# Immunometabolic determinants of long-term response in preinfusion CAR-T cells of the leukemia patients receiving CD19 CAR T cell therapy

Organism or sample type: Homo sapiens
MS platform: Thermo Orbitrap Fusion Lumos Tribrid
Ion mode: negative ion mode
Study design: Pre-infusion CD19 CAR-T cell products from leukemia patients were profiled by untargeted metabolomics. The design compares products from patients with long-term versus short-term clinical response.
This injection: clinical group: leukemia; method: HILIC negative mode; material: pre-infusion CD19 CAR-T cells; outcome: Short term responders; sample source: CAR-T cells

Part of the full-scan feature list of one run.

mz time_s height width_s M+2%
141.0249 389 4.0e4 7 -
254.9065 389 3.9e4 5 -
197.9940 389 2.7e4 10 -
129.0557 390 1.8e5 11 -
271.0296 390 8.6e4 2 -
133.0142 390 7.1e4 6 -
320.9970 390 6.0e4 3 -
175.0248 390 5.7e4 3 -
241.0032 390 5.1e4 2 -
189.0267 391 1.7e5 6 -
165.0339 391 1.1e5 7 -
270.9348 391 6.4e4 3 -
418.9742 391 4.9e4 2 -
114.9363 391 3.9e4 14 -
368.9119 391 3.4e4 2 -
101.0245 391 1.7e5 16 -
287.0036 391 8.1e4 4 -
87.0200 391 8.0e4 8 -
256.9773 391 5.2e4 8 -
170.0459 391 2.7e4 34 -
91.0302 392 1.2e5 16 -
156.9817 392 1.1e5 5 -
202.0601 392 1.0e5 10 -
163.0611 392 9.2e4 4 -
241.0929 392 9.1e4 3 -
284.0541 392 1.3e5 9 -
268.1302 392 5.7e4 6 -
197.0934 392 4.8e4 6 -
222.0300 392 3.8e4 6 -
434.9480 393 2.1e5 7 -
252.9522 393 1.3e5 5 -
532.9251 393 1.0e5 7 34
273.0018 393 8.8e4 3 -
348.9134 393 5.1e4 2 -
436.9464 393 5.0e4 6 -
426.8773 393 4.6e4 5 -
154.9756 393 4.4e4 2 -
156.7217 393 4.3e4 2 -
350.9293 393 3.3e4 4 -
214.9965 393 3.2e4 5 -
524.8547 393 2.8e4 5 -
116.0255 393 1.9e5 11 -
744.8543 393 1.4e5 4 54
134.9436 393 1.1e5 5 -
210.9625 393 9.8e4 6 -
630.9027 393 7.2e4 7 38
328.9004 393 6.5e4 5 -
454.9192 393 6.0e4 4 -
338.9292 393 5.7e4 4 -
143.9706 393 4.9e4 5 -
552.8967 393 4.5e4 4 -
436.9066 393 3.7e4 4 -
428.8771 393 3.5e4 11 -
650.8745 393 3.5e4 4 -
185.9809 393 2.7e4 4 -
87.0088 394 2.1e5 2 -
356.9413 394 4.6e4 4 -
202.0480 394 4.0e4 13 -
187.0017 394 2.9e4 5 -
97.9772 394 2.5e4 3 -
336.9711 394 2.7e5 8 14
202.0900 394 2.5e5 9 -
172.9858 394 8.1e4 5 -
202.4726 394 5.1e4 5 -
201.6828 394 4.6e4 10 -
157.2605 394 4.0e4 3 -
156.7199 394 3.2e4 5 -
435.9518 394 2.7e4 6 -
242.1034 394 2.6e4 6 -
238.9940 395 1.5e5 9 11
728.8803 395 3.4e4 6 -
223.0274 395 3.0e4 7 -
115.0401 396 2.4e5 7 -
323.0442 396 4.4e4 3 -
155.0828 396 3.4e4 5 -
235.9736 396 3.1e4 7 -
181.0812 396 2.5e4 3 -
116.0353 396 1.7e5 2 -
159.9653 397 1.2e5 9 -
406.8678 397 3.7e4 5 -
162.9399 398 1.1e5 3 -
270.9350 398 6.9e4 7 -
418.9744 398 5.2e4 4 -
466.8890 398 4.1e4 4 -
368.9121 398 4.0e4 6 -
198.9912 398 3.4e4 12 -
287.0287 398 2.6e4 5 -
295.0646 398 2.5e4 4 -
116.9286 398 1.7e5 3 -
390.8943 398 3.9e4 5 -
133.0520 399 2.9e4 8 -
123.9021 399 3.8e4 13 -
158.9391 400 1.3e5 17 -
330.9016 400 5.0e4 8 -
197.9636 400 2.9e4 10 -
234.9759 400 8.9e4 16 -
115.0037 400 4.9e4 19 -
114.9363 400 4.5e4 13 -
412.9050 400 3.2e4 8 -
236.9713 400 2.9e4 13 -
236.9528 401 6.2e4 9 -
132.8679 401 2.7e4 11 -
217.0029 401 2.3e5 15 -
352.9383 401 3.6e4 7 -
257.9606 401 3.0e4 10 -
232.9753 402 1.4e5 20 -
250.9816 402 9.4e4 10 -
99.0088 402 9.4e4 11 -
116.0353 402 2.0e5 9 -
256.9610 402 1.9e5 10 -
278.0005 402 7.5e4 12 -
96.9696 402 5.7e4 19 -
334.9386 402 5.1e4 9 -
254.9066 402 3.5e4 9 -
316.9817 402 2.7e4 11 -
330.9558 402 2.5e4 10 -
194.9061 403 7.2e4 12 -
119.9470 403 6.1e4 15 -
117.9287 403 4.2e4 16 -
197.9941 403 4.0e4 13 -
374.9202 403 3.9e4 15 -
434.8872 403 3.3e4 6 -
252.9787 403 3.0e4 11 -
251.0706 403 2.9e4 9 -
124.0404 403 5.8e4 134 -
112.9893 403 2.7e4 8 -
202.0643 404 1.7e5 5 -
155.9470 404 3.9e4 18 -
202.0483 404 3.5e4 8 -
121.9441 404 2.6e4 12 -
87.0088 405 2.6e5 11 -
271.0547 405 7.7e4 18 -
75.0106 406 3.3e4 6 -
89.0269 406 2.6e4 3 -
115.0401 406 2.4e5 11 -
116.0255 406 2.3e5 31 -
201.0258 406 4.6e4 13 -
74.0247 406 4.4e4 105 -
214.9683 406 4.2e4 18 -
209.0995 406 3.1e4 11 -
299.0063 406 3.1e4 12 -
182.0805 406 2.8e4 8 -
178.9729 406 2.7e4 15 -
91.0302 407 1.2e5 3 -
141.0199 407 6.7e4 9 -
113.9890 407 3.8e4 21 -
202.0897 407 2.2e5 13 -
116.0354 408 2.2e5 13 -
102.0197 408 1.7e5 16 -
98.0248 408 1.9e5 24 -
165.0193 408 1.5e5 9 -
96.9763 408 9.7e4 16 -
233.9785 408 3.7e4 15 -
280.9786 408 3.1e4 7 -
162.0422 408 2.6e4 32 -
87.0088 409 2.7e5 10 -
232.9789 409 2.0e5 13 -
173.9575 409 1.9e5 17 -
174.9546 409 1.4e5 18 -
387.0263 409 1.4e5 6 -
202.0602 409 1.2e5 4 -
285.9999 409 1.0e5 11 -
320.9971 409 6.9e4 15 -
201.0773 409 5.8e4 4 -
290.9689 409 5.2e4 8 -
403.0002 409 5.0e4 7 -
136.9912 409 4.7e4 15 -
181.0143 409 4.7e4 4 -
242.1762 409 3.2e4 14 -
123.0220 409 3.1e4 34 -
201.1138 409 3.0e4 21 -
267.0541 409 2.8e4 4 -
231.1234 409 2.7e4 3 -
362.9819 409 2.7e4 6 -
341.9660 409 2.6e4 6 -
187.0976 409 2.6e5 3 -
123.1158 409 2.4e5 5 -
145.0507 409 2.3e5 5 -
94.9806 409 2.0e5 17 -
159.0663 409 1.5e5 8 -
127.0764 409 1.2e5 3 -
112.0153 409 1.0e5 25 -
353.1023 409 9.5e4 3 -
222.0988 409 8.3e4 4 -
130.0510 409 6.1e4 24 -
298.0838 409 5.9e4 6 -
220.1097 409 4.9e4 4 -
175.0613 409 4.9e4 4 -
215.0923 409 4.1e4 9 -
432.9537 409 3.6e4 5 -
386.1049 409 3.5e4 4 -
141.0231 410 7.5e4 15 -
116.0718 410 6.9e4 5 -
241.0928 410 5.4e4 5 -
76.9700 410 5.3e4 20 -
469.0293 410 4.4e4 6 -
293.0810 410 3.8e4 4 -
306.2010 410 3.3e4 5 -
271.2331 410 3.2e4 6 -
263.9498 410 2.6e4 10 -
173.0819 410 1.9e5 4 -
87.0452 410 1.6e5 3 -
91.0302 410 1.1e5 4 -
370.1311 410 1.0e5 4 -
180.0667 410 9.4e4 4 -
350.0833 410 6.1e4 8 -
163.0612 410 5.9e4 6 -
263.9398 410 5.0e4 11 -
452.1346 410 4.4e4 5 -
125.1190 410 3.9e4 5 -
287.9758 410 3.8e4 5 -
187.0612 410 3.4e4 6 -
262.0696 410 3.1e4 5 -
306.0266 410 3.1e4 7 -
141.0202 411 8.1e4 3 -
368.1563 411 5.6e4 5 -
295.0647 411 4.7e4 6 -
94.9950 411 3.1e4 34 -
126.0310 411 2.7e4 124 -
115.0401 412 2.5e5 5 -
104.0100 412 2.1e5 4 -
124.1290 412 3.3e4 5 -
220.0492 412 2.7e4 8 -
268.0802 413 2.6e5 14 -
105.0162 413 7.6e4 4 -
306.0863 413 2.7e4 4 -
129.0558 413 2.1e5 19 -
142.0873 413 3.3e4 7 -
115.0400 414 2.6e5 2 -
72.9931 414 2.5e5 20 -
235.9536 414 2.3e5 16 -
341.1089 414 2.0e5 6 -
101.0244 414 2.0e5 43 -
286.9120 414 1.9e5 14 -
210.9314 414 1.7e5 15 -
310.9020 414 1.5e5 4 -
102.0197 414 1.4e5 4 -
233.9242 414 1.4e5 16 -
91.0302 414 1.4e5 4 -
313.9311 414 1.4e5 15 -
292.9459 414 1.2e5 17 -
95.0251 414 1.2e5 47 -
288.9088 414 9.3e4 3 -
370.8687 414 7.7e4 7 -
114.0561 414 7.0e4 6 -
278.9972 414 4.8e4 4 -
360.0425 414 4.6e4 7 -
244.0358 414 4.5e4 14 -
209.9340 414 4.5e4 16 -
194.9400 414 4.4e4 17 -
171.0201 414 4.1e4 22 -
156.0014 414 3.9e4 10 -
78.9590 414 3.6e4 17 -
152.0354 414 3.6e4 22 -
294.8882 414 2.9e4 3 -
187.1342 414 2.9e4 11 -
208.0590 414 2.8e4 7 -
237.9506 414 2.8e4 3 -
126.0561 414 2.7e4 15 -
364.8889 414 2.7e4 3 -
171.0414 414 2.6e4 5 -
292.8914 414 2.4e5 4 -
314.9279 414 2.4e5 3 12
256.9610 414 2.3e5 4 -
79.9573 414 2.3e5 3 -
215.0325 414 1.7e5 3 -
221.0527 414 1.4e5 3 -
271.0039 414 1.1e5 3 -
103.0401 414 1.0e5 37 -
234.9216 414 1.0e5 4 -
114.0197 414 9.4e4 6 -
336.9642 414 8.1e4 8 -
336.9098 414 7.9e4 4 -
338.9639 414 7.6e4 3 -
334.9384 414 6.9e4 3 -
297.9724 414 6.7e4 2 -
217.0294 414 6.7e4 3 -
333.0738 414 6.2e4 3 -
396.9306 414 6.1e4 3 -
181.9662 414 6.1e4 3 -
418.9129 414 6.0e4 4 -
254.9065 414 5.7e4 3 -
374.8943 414 5.7e4 4 -
406.1023 414 5.6e4 2 -
118.0299 414 5.6e4 37 -
242.0515 414 5.4e4 3 -
94.0298 414 5.1e4 155 -
202.0194 414 4.9e4 2 -
173.0041 414 4.6e4 16 -
293.8909 414 4.3e4 5 -
223.0497 414 4.0e4 3 -
311.9015 414 4.0e4 3 -
414.8872 414 3.8e4 2 -
286.9508 414 3.7e4 4 -
375.9499 414 3.6e4 2 -
146.0459 414 3.6e4 8 -
268.9012 414 3.5e4 3 -
434.8611 414 3.1e4 3 -
257.0154 414 3.0e4 19 -
357.1039 414 3.0e4 2 -
287.9116 414 2.9e4 14 -
255.9608 414 2.8e4 16 -
208.9844 415 1.7e5 3 -
358.9462 415 1.2e5 10 -
276.9428 415 1.1e5 14 -
142.0411 415 6.8e4 169 -
133.0142 415 6.5e4 3 -
358.8918 415 5.0e4 4 -
248.0717 415 4.2e4 3 -
149.0245 415 4.1e4 34 -
105.0194 415 3.9e4 4 -
500.9155 415 3.9e4 2 -
257.9603 415 3.8e4 3 -
418.9676 415 3.5e4 8 -
440.8946 415 3.5e4 2 -
143.0360 415 8.5e4 192 -
440.9496 415 7.3e4 2 -
133.0521 415 3.5e4 16 -
167.0360 415 3.1e4 34 -
137.0275 415 2.9e4 4 -
370.0163 416 1.0e5 4 -
452.0199 416 8.7e4 2 -
179.0560 417 2.2e5 7 -
303.0696 417 1.3e5 2 -
157.0118 417 2.5e5 6 -
608.9917 418 2.0e5 6 -
292.0109 418 1.8e5 8 -
171.0274 418 1.6e5 6 -
198.9756 418 1.5e5 7 -
115.0401 419 2.3e5 47 -
82.0032 419 1.7e5 6 -
756.0404 419 1.3e5 8 -
70.3386 419 2.1e5 5 -
282.9754 419 2.1e5 6 -
124.0015 419 2.0e5 9 -
96.7565 419 1.7e5 6 -
170.0068 419 1.4e5 8 -
446.9816 419 1.3e5 6 -
76.2570 420 2.0e5 6 -
96.7582 420 1.8e5 6 -
76.2557 420 1.8e5 5 -
79.4511 420 1.7e5 6 -
133.0021 420 1.6e5 6 -
79.4495 420 1.5e5 6 -
797.5462 420 1.3e5 5 -
73.6547 420 1.3e5 5 -
690.9959 421 1.3e5 7 -
179.0560 422 1.2e5 8 -
120.0567 424 4.8e4 3 -
221.0041 424 2.5e5 9 -
303.0073 424 1.3e5 9 -
199.0233 424 1.3e5 3 -
141.0379 424 6.8e4 4 -
91.0302 425 1.5e5 11 -
112.9992 425 2.5e5 7 -
118.0299 425 4.8e4 54 -
390.0008 426 4.6e4 6 -
369.9975 426 2.8e4 11 -
303.0695 427 7.7e4 5 -
276.9915 427 6.0e4 5 -
99.0064 427 5.9e4 11 -
307.9977 427 2.9e4 3 -
91.0301 427 1.2e5 2 -
178.2908 427 1.1e5 4 -
201.0211 427 8.3e4 6 -
358.9952 427 5.7e4 6 -
137.0276 427 4.5e4 6 -
116.0254 428 1.8e5 5 -
303.0338 428 8.4e4 4 -
222.0298 428 8.0e4 7 -
280.9973 428 7.7e4 5 -
89.8136 428 5.5e4 5 -
186.0775 428 4.9e4 5 -
140.0351 428 3.5e4 5 -
268.1303 428 3.1e4 3 -
339.1675 428 3.0e4 3 -
202.1393 428 2.9e4 3 -
323.0443 428 1.1e5 3 -
203.0470 428 7.7e4 4 -
604.9558 428 4.6e4 13 -
139.0014 428 4.3e4 9 -
197.0933 428 4.2e4 3 -
549.0174 428 3.5e4 4 -
319.0026 428 2.5e4 5 -
307.0320 429 2.1e5 2 -
99.0088 429 7.6e4 28 -
77.0546 429 7.3e4 4 -
120.0166 429 6.0e4 13 -
467.0138 429 5.8e4 5 -
143.0261 429 4.5e4 3 -
305.0787 429 3.1e4 9 -
100.0040 429 1.3e5 4 -
154.9961 429 4.0e4 11 -
117.0013 429 3.9e4 5 -
79.9559 429 3.5e4 9 -
631.0207 429 3.5e4 6 -
180.0374 429 2.9e4 9 -
168.0304 429 2.8e4 9 -
165.0750 430 8.6e4 125 -
239.0705 430 6.4e4 5 -
